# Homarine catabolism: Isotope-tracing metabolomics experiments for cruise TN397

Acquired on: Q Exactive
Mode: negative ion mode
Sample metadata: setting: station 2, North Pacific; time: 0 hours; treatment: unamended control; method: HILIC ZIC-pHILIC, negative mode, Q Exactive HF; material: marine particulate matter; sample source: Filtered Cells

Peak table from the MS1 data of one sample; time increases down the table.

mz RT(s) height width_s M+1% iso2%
160.0621 525 1.7e5 6 - -
172.0621 525 1.7e5 8 - -
179.0567 525 1.7e5 5 - -
202.0730 525 1.4e5 5 - -
119.0240 525 1.4e5 7 - -
140.0456 525 1.1e5 18 - -
200.0936 525 1.1e5 8 - -
151.0616 525 1.1e5 11 - -
137.0459 525 1.0e5 15 - -
190.0729 525 1.0e5 13 - -
174.0777 525 9.8e4 17 - -
188.0572 525 8.4e4 7 - -
109.0508 525 7.7e4 19 - -
218.0682 525 7.1e4 7 - -
164.0821 525 6.8e4 3 - -
178.0615 525 6.5e4 18 - -
117.0190 525 6.4e4 35 - -
174.0666 525 6.3e4 25 - -
201.0775 525 6.3e4 24 - -
123.0665 525 6.3e4 18 - -
150.0300 525 6.1e4 21 - -
191.0933 525 6.0e4 20 - -
264.9684 525 5.9e4 5 - -
192.0885 525 5.8e4 7 - -
125.0461 525 5.7e4 5 - -
205.0728 525 5.7e4 19 - -
122.0543 525 5.4e4 10 - -
154.0613 525 5.4e4 22 - -
156.0558 525 5.1e4 17 - -
215.1047 525 5.1e4 9 - -
209.0596 525 5.1e4 7 - -
200.0575 525 4.9e4 13 - -
123.0301 525 4.7e4 19 - -
176.0570 525 4.6e4 19 - -
139.0615 525 4.4e4 7 - -
143.0352 525 4.3e4 7 - -
161.0825 526 1.0e5 4 - -
148.0620 526 8.7e4 5 - -
242.0783 526 7.0e4 8 - -
248.7664 526 5.9e4 19 - -
